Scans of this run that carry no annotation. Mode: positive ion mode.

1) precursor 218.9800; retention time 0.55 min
84.9598 / 4
102.9703 / 1
131.0858 / 1
134.9991 / 2
145.1012 / 1
153.0097 / 1
159.0654 / 1
162.9938 / 3
172.9788 / 1
190.9888 / 17
195.9730 / 4
200.9730 / 12
213.9850 / 1
218.9839 / 100

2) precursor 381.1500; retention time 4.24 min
86.0966 / 41
187.1119 / 34
189.0912 / 35
201.0909 / 38
211.1118 / 41
215.1075 / 35
229.1223 / 41
239.1079 / 37
257.1152 / 43
271.1335 / 48
285.1127 / 39
289.1444 / 34
299.1286 / 59
303.1252 / 41
317.1042 / 46
317.1400 / 66
335.1506 / 41
345.1349 / 82
349.1385 / 58
363.1096 / 40
363.1498 / 100
364.1408 / 57

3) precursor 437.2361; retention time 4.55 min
86.0966 / 12
109.0651 / 6
120.0811 / 5
123.0805 / 5
198.1610 / 5
211.1134 / 5
253.1236 / 5
267.1025 / 4
285.1127 / 5
313.1448 / 5
327.1242 / 5
341.1391 / 5
355.1563 / 6
373.1685 / 5
401.1249 / 4
401.1671 / 6
402.1604 / 4
405.1670 / 6
419.1350 / 7
419.1828 / 10
420.1697 / 5
437.2365 / 100

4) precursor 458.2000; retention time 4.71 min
86.0966 / 62
99.0442 / 50
117.0547 / 40
299.1273 / 53
313.1434 / 41
317.1021 / 40
327.1223 / 40
331.1185 / 37
341.1387 / 43
345.1342 / 49
359.1487 / 83
363.1057 / 38
363.1465 / 46
377.1171 / 52
377.1633 / 80
387.1443 / 61
395.1280 / 40
405.1151 / 42
405.1577 / 100
423.1246 / 64
423.1734 / 97
447.3470 / 39

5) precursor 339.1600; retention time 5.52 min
81.0701 / 57
109.0649 / 93
119.0855 / 58
123.0806 / 64
157.1015 / 70
165.0912 / 100
171.1170 / 58
173.0962 / 84
175.1117 / 67
187.1118 / 63
215.1069 / 73
217.1224 / 88
229.1221 / 67
233.1168 / 61
235.1321 / 64
257.1541 / 61
261.1115 / 71
275.1280 / 83
293.1382 / 61
303.1595 / 57
321.1340 / 93
321.1704 / 73

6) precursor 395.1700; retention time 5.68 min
171.1162 / 26
173.0963 / 26
183.1170 / 25
185.1149 / 25
229.1220 / 24
243.1389 / 29
253.1222 / 29
257.1179 / 31
257.1531 / 26
265.0813 / 65
271.1330 / 42
285.1484 / 30
289.1436 / 25
299.1282 / 24
313.1431 / 44
317.1386 / 39
331.1541 / 51
341.1385 / 25
359.1490 / 39
363.1490 / 27
377.1590 / 58
395.1730 / 100

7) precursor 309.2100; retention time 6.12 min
119.0857 / 37
133.1013 / 36
135.0807 / 36
145.1014 / 36
157.1017 / 41
159.0805 / 39
159.1170 / 36
161.0963 / 40
165.0914 / 36
175.1123 / 37
177.0913 / 36
203.1071 / 46
205.0860 / 43
231.1022 / 40
231.1385 / 37
245.1181 / 45
245.1536 / 45
249.1108 / 36
263.1269 / 39
291.1221 / 45
291.1584 / 57
291.1949 / 100

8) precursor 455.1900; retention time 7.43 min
81.0702 / 21
93.0701 / 23
95.0855 / 20
99.0442 / 16
105.0702 / 21
107.0854 / 28
109.0650 / 21
109.1013 / 15
119.0859 / 22
121.0650 / 18
121.1011 / 18
123.0805 / 20
131.0857 / 15
133.1014 / 20
145.1016 / 19
149.0964 / 17
157.1012 / 16
159.1168 / 17
161.0964 / 17
163.0757 / 17
171.1163 / 16
455.1834 / 100

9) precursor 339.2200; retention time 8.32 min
81.0701 / 59
93.0700 / 73
95.0491 / 53
95.0854 / 73
105.0699 / 50
107.0857 / 63
109.0649 / 82
109.1012 / 43
119.0855 / 52
121.1012 / 57
123.0440 / 74
135.0806 / 53
137.0597 / 46
149.0960 / 55
159.1166 / 47
161.0964 / 44
187.1121 / 46
215.1424 / 63
261.1484 / 51
290.1462 / 100
307.1537 / 51
321.1699 / 51

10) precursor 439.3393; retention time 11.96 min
371.1632 / 100
439.3386 / 65

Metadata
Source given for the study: environmental samples
MS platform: Q Exactive
Study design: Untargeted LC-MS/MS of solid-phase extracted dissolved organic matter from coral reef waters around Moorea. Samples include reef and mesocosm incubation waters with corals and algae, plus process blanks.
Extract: solid-phase extraction (PPL)
Setting: coral reef, Moorea
Material: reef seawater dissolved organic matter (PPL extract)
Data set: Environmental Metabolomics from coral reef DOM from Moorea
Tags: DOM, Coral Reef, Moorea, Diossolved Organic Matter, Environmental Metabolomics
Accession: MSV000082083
